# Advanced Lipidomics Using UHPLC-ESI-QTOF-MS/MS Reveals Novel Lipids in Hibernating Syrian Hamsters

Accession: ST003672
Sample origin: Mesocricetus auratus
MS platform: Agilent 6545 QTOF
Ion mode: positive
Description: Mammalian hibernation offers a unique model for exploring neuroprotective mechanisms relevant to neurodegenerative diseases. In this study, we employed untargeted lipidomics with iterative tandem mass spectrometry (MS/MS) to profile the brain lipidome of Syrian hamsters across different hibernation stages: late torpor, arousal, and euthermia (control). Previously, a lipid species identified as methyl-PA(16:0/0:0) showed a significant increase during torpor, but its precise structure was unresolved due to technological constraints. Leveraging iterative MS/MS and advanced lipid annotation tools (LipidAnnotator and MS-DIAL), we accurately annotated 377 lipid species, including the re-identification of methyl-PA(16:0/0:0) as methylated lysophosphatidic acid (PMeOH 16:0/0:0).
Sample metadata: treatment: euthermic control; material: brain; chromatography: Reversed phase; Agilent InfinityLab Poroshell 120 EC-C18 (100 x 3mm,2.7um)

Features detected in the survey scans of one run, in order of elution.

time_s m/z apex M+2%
969 144.102 5.7e2 -
969 215.983 5.6e2 -
970 296.295 8.0e2 -
970 481.025 7.3e2 -
970 273.184 6.1e2 -
970 101.060 5.3e2 -
972 333.299 5.7e2 -
972 990.986 5.4e2 -
973 416.373 6.3e2 -
973 696.438 6.0e2 -
973 667.644 5.4e2 -
975 268.300 7.7e2 -
975 224.212 7.4e2 -
975 181.170 6.8e2 -
975 893.828 5.4e2 -
976 894.845 7.3e2 -
976 337.179 6.9e2 -
976 142.158 6.0e2 -
976 284.179 5.3e2 -
977 185.169 9.9e2 -
977 157.975 6.0e2 -
977 227.217 5.9e2 -
977 604.978 5.6e2 -
978 112.095 2.0e3 -
978 256.998 1.8e3 -
978 882.977 7.1e2 -
978 351.194 6.8e2 -
978 457.288 6.2e2 -
978 484.411 6.2e2 -
978 214.982 6.1e2 -
978 566.980 5.4e2 -
979 935.875 2.0e3 27
979 177.014 6.7e2 -
979 380.965 6.1e2 -
979 396.960 5.6e2 -
980 621.519 7.2e2 -
980 215.983 6.3e2 -
981 283.175 2.8e3 -
981 199.187 8.3e2 -
982 280.997 5.3e2 -
983 961.891 7.7e2 -
983 101.060 6.5e2 -
983 466.370 6.1e2 -
983 150.127 5.5e2 -
984 152.144 2.0e3 -
984 140.143 1.2e3 -
984 413.266 7.3e2 -
984 485.440 6.8e2 -
984 558.437 6.5e2 -
984 571.430 5.9e2 -
984 440.359 5.8e2 -
985 300.289 5.9e2 -
986 283.011 6.9e2 -
987 214.253 1.7e3 -
987 226.989 1.3e3 -
987 987.906 6.0e2 -
987 144.102 5.3e2 -
988 879.813 5.3e2 -
989 506.960 5.7e2 -
989 171.138 5.4e2 -
989 306.307 5.4e2 -
991 187.032 5.3e2 -
992 198.993 1.4e3 -
992 480.989 1.3e3 -
993 300.202 2.0e3 -
993 389.259 8.5e2 -
993 699.595 6.3e2 -
993 221.118 6.0e2 -
993 453.166 5.4e2 -
994 810.970 5.5e2 -
995 370.387 9.6e2 -
995 227.213 5.7e2 -
995 604.974 5.4e2 -
996 239.022 9.6e2 -
996 319.284 8.0e2 -
996 724.516 7.5e2 -
996 790.587 6.4e2 -
997 349.020 5.6e2 -
997 343.131 5.3e2 -
998 484.385 6.7e2 -
998 280.996 6.5e2 -
998 484.410 5.7e2 -
998 454.374 5.7e2 -
998 523.433 5.3e2 -
999 361.223 6.8e2 -
1000 166.122 5.9e2 -
1000 604.981 5.4e2 -
1001 697.653 5.6e2 -
1002 341.397 6.0e2 -
1002 138.092 5.5e2 -
1003 284.993 2.2e3 -
1003 159.000 1.4e3 -
1003 607.018 1.0e3 -
1003 645.497 8.1e2 -
1003 371.228 7.9e2 -
1003 108.081 6.8e2 -
1003 165.138 6.2e2 -
1004 686.982 1.2e3 -
1004 298.962 5.4e2 -
1005 167.964 7.0e2 -
1005 696.437 5.9e2 -
1006 126.111 3.1e3 -
1006 122.097 9.2e2 -
1006 184.133 7.1e2 -
1006 823.749 6.2e2 -
1006 186.222 5.9e2 -
1006 392.354 5.6e2 -
1007 765.577 7.3e2 -
1007 227.216 6.2e2 -
1008 178.134 1.1e3 -
1008 136.112 6.9e2 -
1009 465.389 8.4e2 -
1009 469.317 6.3e2 -
1009 358.367 6.2e2 -
1010 505.387 4.0e3 -
1010 402.234 5.7e2 -
1011 975.906 9.6e2 -
1011 225.137 5.5e2 -
1012 566.429 5.6e2 -
1012 430.292 5.4e2 -
1013 586.464 7.8e2 -
1013 758.987 7.8e2 -
1013 256.299 6.1e2 -
1013 850.988 5.3e2 -
1014 1001.920 6.4e2 -
1014 866.800 5.5e2 -
1015 929.793 3.6e3 32
1015 226.992 1.2e3 -
1015 921.860 5.5e2 -
1016 913.818 3.3e3 25
1016 503.007 9.5e2 -
1016 553.371 5.6e2 -
1017 389.397 9.5e2 -
1018 152.107 1.1e3 -
1018 519.003 1.1e3 -
1018 325.228 9.8e2 -
1018 333.299 6.3e2 -
1018 616.462 5.5e2 -
1019 466.368 5.7e2 -
1019 440.358 5.6e2 -
1019 558.438 5.4e2 -
1020 697.652 5.3e2 -
1020 507.391 5.3e2 -
1021 144.102 6.0e2 -
1022 377.015 1.1e3 -
1022 172.096 7.1e2 -
1022 525.015 5.9e2 -
1022 192.138 5.7e2 -
1022 824.763 5.6e2 -
1022 508.455 5.5e2 -
1022 246.952 5.3e2 -
1024 363.311 9.8e2 -
1024 117.147 9.0e2 -
1024 273.184 6.4e2 -
1024 120.984 6.2e2 -
1024 810.971 6.1e2 -
1026 200.165 6.6e2 -
1026 157.975 6.2e2 -
1026 976.909 6.2e2 -
1026 344.299 5.7e2 -
1027 226.988 1.2e3 -
1027 118.123 1.2e3 -
1027 240.154 6.9e2 -
1027 383.027 5.6e2 -
1028 181.170 7.3e2 -
1028 581.562 7.0e2 -
1028 457.411 5.9e2 -
1029 279.159 7.3e2 -
1029 321.227 5.8e2 -
1029 228.197 5.3e2 -
1029 680.480 5.3e2 -
1029 439.147 5.3e2 -
1030 270.000 7.2e2 -
1031 297.986 6.9e2 -
1031 270.999 5.3e2 -
1032 101.060 7.0e2 -
1032 498.400 6.7e2 -
1032 374.327 6.4e2 -
1032 528.436 5.5e2 -
1033 150.127 6.1e2 -
1033 122.055 5.4e2 -
1034 534.996 8.0e2 -
1034 138.091 5.8e2 -
1034 454.373 5.6e2 -
1035 466.370 5.9e2 -
1035 392.354 5.4e2 -
1036 108.081 5.9e2 -
1036 379.281 5.8e2 -
1037 963.906 2.3e3 27
1037 244.955 1.2e3 -
1037 226.992 1.0e3 -
1037 465.332 6.8e2 -
1037 215.983 6.3e2 -
1037 168.151 6.3e2 -
1037 829.005 5.8e2 -
1038 922.875 9.0e2 -
1038 549.971 6.8e2 -
1038 157.974 6.0e2 -
1038 351.194 5.8e2 -
1039 702.972 5.7e2 -
